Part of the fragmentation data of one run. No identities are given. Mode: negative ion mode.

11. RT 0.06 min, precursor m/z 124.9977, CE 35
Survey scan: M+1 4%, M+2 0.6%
m/z | rel_int
57.072 | 1
81.008 | 1
96.109 | 1
124.998 | 100

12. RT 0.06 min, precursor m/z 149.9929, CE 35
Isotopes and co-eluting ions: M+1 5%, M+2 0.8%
m/z | rel_int
65.997 | 3
97.986 | 4
103.934 | 2
106.003 | 79
121.998 | 15
149.993 | 100

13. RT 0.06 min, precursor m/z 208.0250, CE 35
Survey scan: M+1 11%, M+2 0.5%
m/z | rel_int
65.997 | 1
114.008 | 1
126.008 | 6
153.019 | 19
165.019 | 4
179.022 | 28
180.030 | 18
181.014 | 3
181.030 | 1
190.015 | 1
206.009 | 3
208.025 | 100

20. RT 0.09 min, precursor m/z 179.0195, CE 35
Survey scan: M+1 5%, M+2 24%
m/z | rel_int
65.013 | 100
65.997 | 54
93.008 | 5
108.019 | 18
109.003 | 78
126.008 | 3
136.014 | 49
152.008 | 4
161.993 | 4
179.022 | 9

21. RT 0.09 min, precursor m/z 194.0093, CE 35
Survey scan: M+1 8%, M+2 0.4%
m/z | rel_int
65.997 | 100
102.008 | 46
118.003 | 2
142.003 | 3
164.011 | 3
166.015 | 4
194.009 | 68

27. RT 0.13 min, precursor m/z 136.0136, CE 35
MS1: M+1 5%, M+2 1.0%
m/z | rel_int
65.013 | 89
65.997 | 100
93.008 | 5
109.003 | 16
109.940 | 37
136.014 | 43

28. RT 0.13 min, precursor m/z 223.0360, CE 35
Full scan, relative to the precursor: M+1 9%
m/z | rel_int
126.008 | 7
153.019 | 34
168.030 | 5
179.022 | 3
180.030 | 100
196.025 | 3
206.009 | 27
223.036 | 22

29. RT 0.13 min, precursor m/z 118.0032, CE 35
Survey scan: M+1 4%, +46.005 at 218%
m/z | rel_int
65.997 | 9
118.003 | 100

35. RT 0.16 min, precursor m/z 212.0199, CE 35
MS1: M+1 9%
m/z | rel_int
65.013 | 2
65.997 | 4
88.005 | 4
114.008 | 5
115.016 | 2
118.003 | 5
139.016 | 26
142.003 | 4
145.014 | 3
169.014 | 7
185.009 | 100
186.013 | 2
212.020 | 45

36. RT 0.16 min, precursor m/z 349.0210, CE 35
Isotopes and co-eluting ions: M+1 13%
m/z | rel_int
157.014 | 5
165.019 | 100
180.030 | 2
190.014 | 8
206.009 | 5
266.021 | 10
293.032 | 13
294.015 | 23
321.026 | 11
349.020 | 27

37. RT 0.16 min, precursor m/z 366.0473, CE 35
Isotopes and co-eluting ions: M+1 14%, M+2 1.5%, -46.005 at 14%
m/z | rel_int
153.019 | 4
165.019 | 5
179.022 | 4
180.030 | 100
185.009 | 4
190.014 | 11
205.025 | 19
206.009 | 8
246.052 | 8
268.037 | 4
278.021 | 5
280.037 | 3
293.032 | 2
295.047 | 81
298.010 | 2
305.031 | 4
306.016 | 3
321.027 | 8
322.012 | 2
322.058 | 27
323.042 | 30
324.026 | 3
339.036 | 5
349.021 | 26
366.048 | 96

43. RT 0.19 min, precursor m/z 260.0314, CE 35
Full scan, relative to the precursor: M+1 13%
m/z | rel_int
190.014 | 100
206.010 | 4
217.025 | 36
260.032 | 2

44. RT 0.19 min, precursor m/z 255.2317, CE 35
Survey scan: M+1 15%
m/z | rel_int
190.014 | 1
255.232 | 100

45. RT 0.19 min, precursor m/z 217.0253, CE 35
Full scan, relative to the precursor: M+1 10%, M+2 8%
m/z | rel_int
190.014 | 100
191.018 | 2
217.025 | 24

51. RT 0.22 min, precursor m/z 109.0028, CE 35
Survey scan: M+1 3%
m/z | rel_int
64.005 | 4
65.013 | 55
65.997 | 100
81.992 | 8
109.003 | 15

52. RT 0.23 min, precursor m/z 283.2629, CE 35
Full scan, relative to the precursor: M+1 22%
m/z | rel_int
190.015 | 1
229.026 | 1
256.037 | 4
283.263 | 100

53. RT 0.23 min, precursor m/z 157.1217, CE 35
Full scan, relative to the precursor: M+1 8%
m/z | rel_int
102.008 | 55
113.059 | 5
113.095 | 3
130.003 | 15
157.122 | 100

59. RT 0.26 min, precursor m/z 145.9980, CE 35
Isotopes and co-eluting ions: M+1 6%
m/z | rel_int
65.997 | 100
67.000 | 4
102.008 | 8
119.007 | 3
145.998 | 43

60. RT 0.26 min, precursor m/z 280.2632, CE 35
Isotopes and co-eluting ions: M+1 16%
m/z | rel_int
58.028 | 57
70.028 | 1
95.094 | 1
109.003 | 1
179.021 | 1
180.029 | 2
181.014 | 2
182.010 | 2
185.009 | 10
190.015 | 10
198.040 | 3
199.024 | 2
202.015 | 3
206.009 | 2
208.026 | 1
211.024 | 3
217.025 | 8
218.010 | 7
237.003 | 2
237.024 | 2
263.236 | 3
280.263 | 100

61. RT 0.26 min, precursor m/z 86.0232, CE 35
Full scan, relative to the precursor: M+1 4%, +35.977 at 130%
m/z | rel_int
53.921 | 1
59.012 | 2
86.023 | 100

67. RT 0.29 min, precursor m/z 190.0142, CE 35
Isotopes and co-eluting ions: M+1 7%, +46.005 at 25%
m/z | rel_int
65.013 | 1
65.997 | 1
114.008 | 2
136.998 | 1
164.009 | 1
190.014 | 100

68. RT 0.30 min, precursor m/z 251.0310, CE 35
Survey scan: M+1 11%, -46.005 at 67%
m/z | rel_int
126.008 | 4
153.019 | 11
165.019 | 7
179.022 | 2
180.004 | 2
180.030 | 100
181.007 | 3
181.033 | 5
206.009 | 44
208.025 | 8
251.032 | 11

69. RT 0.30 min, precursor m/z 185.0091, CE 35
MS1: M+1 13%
m/z | rel_int
60.992 | 1
65.013 | 31
65.997 | 31
87.007 | 1
89.013 | 2
90.008 | 1
97.064 | 1
102.008 | 25
103.011 | 1
113.059 | 1
114.008 | 20
115.011 | 2
118.003 | 2
123.080 | 1
130.003 | 5
135.943 | 8
140.011 | 2
141.019 | 9
141.090 | 7
141.127 | 1
142.003 | 13
157.014 | 5
157.998 | 15
158.019 | 1
185.009 | 100

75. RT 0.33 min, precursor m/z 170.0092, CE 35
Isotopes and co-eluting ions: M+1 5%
m/z | rel_int
65.013 | 6
65.997 | 62
67.000 | 8
71.012 | 4
89.013 | 16
90.008 | 13
96.959 | 8
100.987 | 17
102.008 | 25
114.009 | 5
116.023 | 17
118.003 | 61
126.091 | 5
126.099 | 6
127.075 | 26
127.111 | 9
127.997 | 4
128.011 | 6
131.011 | 6
142.003 | 9
142.122 | 48
142.964 | 49
143.007 | 8
144.019 | 100
152.107 | 15
153.091 | 16
156.006 | 7
170.010 | 62

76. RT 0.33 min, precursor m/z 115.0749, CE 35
m/z | rel_int
59.012 | 13
69.033 | 2
71.012 | 3
71.049 | 74
72.044 | 4
72.052 | 2
73.039 | 3
74.023 | 3
87.055 | 3
89.013 | 7
97.028 | 10
97.039 | 2
98.023 | 3
115.075 | 100

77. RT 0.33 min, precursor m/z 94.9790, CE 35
m/z | rel_int
68.013 | 2
76.969 | 96
94.979 | 100

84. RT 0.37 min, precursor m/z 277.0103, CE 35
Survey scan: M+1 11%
m/z | rel_int
79.956 | 2
102.009 | 3
178.014 | 2
190.014 | 4
206.009 | 100
207.013 | 7
277.009 | 14

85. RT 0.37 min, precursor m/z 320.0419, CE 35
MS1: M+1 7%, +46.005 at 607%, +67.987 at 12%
m/z | rel_int
112.997 | 1
140.023 | 1
141.019 | 1
165.019 | 26
180.017 | 1
190.014 | 12
206.009 | 1
207.042 | 1
222.004 | 2
228.017 | 1
241.025 | 1
255.029 | 1
265.012 | 1
266.021 | 4
279.030 | 2
293.006 | 1
293.032 | 21
293.066 | 1
294.040 | 1
304.024 | 8
320.042 | 100

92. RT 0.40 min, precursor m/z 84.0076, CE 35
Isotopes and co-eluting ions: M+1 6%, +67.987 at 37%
m/z | rel_int
51.972 | 18
84.007 | 100

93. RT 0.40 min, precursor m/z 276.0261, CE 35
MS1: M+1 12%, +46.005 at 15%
m/z | rel_int
102.008 | 3
178.014 | 4
180.030 | 8
181.014 | 3
190.014 | 23
194.010 | 3
205.025 | 17
206.009 | 100
233.020 | 3
240.016 | 3
249.016 | 5
276.027 | 12

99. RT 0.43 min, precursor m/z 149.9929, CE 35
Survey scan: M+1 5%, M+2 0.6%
m/z | rel_int
65.997 | 2
95.021 | 2
97.987 | 5
99.953 | 1
106.003 | 71
107.006 | 2
109.003 | 2
121.998 | 9
138.912 | 2
139.908 | 2
149.993 | 100

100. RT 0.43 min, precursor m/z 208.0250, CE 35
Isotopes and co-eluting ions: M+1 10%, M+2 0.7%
m/z | rel_int
65.997 | 1
126.008 | 6
153.019 | 20
165.019 | 4
179.022 | 29
180.030 | 20
181.014 | 2
190.014 | 1
206.009 | 2
208.025 | 100

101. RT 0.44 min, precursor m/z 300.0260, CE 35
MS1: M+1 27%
m/z | rel_int
65.997 | 5
93.008 | 4
102.008 | 2
165.019 | 48
179.022 | 3
180.030 | 20
181.014 | 3
190.014 | 100
191.017 | 2
202.014 | 5
205.025 | 7
206.009 | 59
207.017 | 13
217.025 | 7
218.009 | 3
229.026 | 6
245.021 | 15
256.036 | 3
272.031 | 10
273.015 | 46
300.026 | 50

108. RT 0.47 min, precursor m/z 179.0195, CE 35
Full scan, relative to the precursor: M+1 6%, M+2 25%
m/z | rel_int
65.013 | 100
65.997 | 54
93.008 | 5
108.019 | 18
109.003 | 76
136.014 | 49
152.009 | 3
161.993 | 3
179.022 | 10

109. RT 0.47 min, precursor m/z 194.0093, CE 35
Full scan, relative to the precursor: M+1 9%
m/z | rel_int
65.997 | 100
102.008 | 48
142.003 | 3
164.012 | 3
166.014 | 3
194.009 | 68

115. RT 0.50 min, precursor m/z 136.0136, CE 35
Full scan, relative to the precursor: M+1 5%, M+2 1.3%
m/z | rel_int
65.013 | 94
65.997 | 100
93.008 | 6
109.003 | 15
109.940 | 33
136.014 | 41

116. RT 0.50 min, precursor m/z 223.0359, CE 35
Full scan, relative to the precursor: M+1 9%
m/z | rel_int
126.008 | 8
153.019 | 36
168.030 | 5
179.022 | 3
180.030 | 100
196.025 | 3
206.009 | 30
223.036 | 21

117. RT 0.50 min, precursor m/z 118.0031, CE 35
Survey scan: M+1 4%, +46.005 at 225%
m/z | rel_int
65.997 | 7
118.003 | 100

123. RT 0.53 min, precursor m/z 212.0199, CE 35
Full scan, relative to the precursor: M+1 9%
m/z | rel_int
65.013 | 2
65.997 | 3
88.005 | 4
114.008 | 7
115.016 | 2
118.003 | 4
139.016 | 26
142.003 | 4
145.014 | 3
169.014 | 6
185.009 | 100
212.020 | 45

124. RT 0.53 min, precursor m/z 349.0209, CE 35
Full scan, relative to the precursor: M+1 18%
m/z | rel_int
157.014 | 5
165.019 | 100
190.014 | 8
206.010 | 5
266.021 | 11
279.029 | 2
293.032 | 13
294.015 | 23
321.026 | 11
349.020 | 28

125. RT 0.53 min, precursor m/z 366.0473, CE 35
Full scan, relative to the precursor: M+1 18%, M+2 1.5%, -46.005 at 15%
m/z | rel_int
153.019 | 3
165.019 | 4
179.022 | 3
180.030 | 100
185.009 | 3
190.014 | 10
205.025 | 19
206.009 | 8
246.052 | 8
268.036 | 4
278.021 | 4
280.038 | 3
295.047 | 82
296.029 | 3
305.032 | 5
306.015 | 3
321.027 | 8
322.058 | 25
323.042 | 28
324.026 | 4
339.037 | 5
349.022 | 27
366.048 | 93

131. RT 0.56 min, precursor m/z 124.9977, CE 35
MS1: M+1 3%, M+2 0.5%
m/z | rel_int
63.937 | 1
73.915 | 1
81.008 | 2
124.998 | 100

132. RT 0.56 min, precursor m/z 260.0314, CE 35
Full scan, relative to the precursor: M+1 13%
m/z | rel_int
190.014 | 100
206.009 | 4
217.025 | 41
260.032 | 3

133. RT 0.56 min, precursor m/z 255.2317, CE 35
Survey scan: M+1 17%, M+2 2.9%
m/z | rel_int
229.026 | 1
255.232 | 100

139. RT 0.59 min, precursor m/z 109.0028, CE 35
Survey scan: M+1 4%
m/z | rel_int
64.005 | 4
65.013 | 56
65.997 | 100
81.992 | 7
109.003 | 15

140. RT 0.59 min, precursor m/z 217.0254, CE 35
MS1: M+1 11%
m/z | rel_int
190.014 | 100
191.018 | 3
217.025 | 24

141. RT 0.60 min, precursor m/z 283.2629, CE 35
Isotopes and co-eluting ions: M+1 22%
m/z | rel_int
190.015 | 1
229.026 | 1
256.037 | 4
283.263 | 100

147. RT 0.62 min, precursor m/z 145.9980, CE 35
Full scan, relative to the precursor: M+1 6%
m/z | rel_int
65.997 | 100
67.000 | 4
102.008 | 9
145.998 | 45

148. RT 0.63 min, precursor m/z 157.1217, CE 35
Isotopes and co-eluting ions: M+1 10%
m/z | rel_int
102.008 | 58
113.059 | 6
113.096 | 2
130.003 | 17
139.075 | 2
157.122 | 100

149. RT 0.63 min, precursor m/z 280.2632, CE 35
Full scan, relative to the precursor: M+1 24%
m/z | rel_int
58.028 | 54
65.997 | 2
77.042 | 1
179.021 | 2
180.030 | 2
181.014 | 2
182.008 | 1
185.008 | 7
190.015 | 7
199.024 | 2
202.014 | 4
211.023 | 3
217.025 | 6
218.009 | 4
280.263 | 100

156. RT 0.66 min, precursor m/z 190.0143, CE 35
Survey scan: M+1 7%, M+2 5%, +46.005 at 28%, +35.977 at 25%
m/z | rel_int
65.013 | 1
65.997 | 1
114.008 | 2
136.013 | 1
136.998 | 1
164.009 | 1
190.014 | 100

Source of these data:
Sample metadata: blank injection
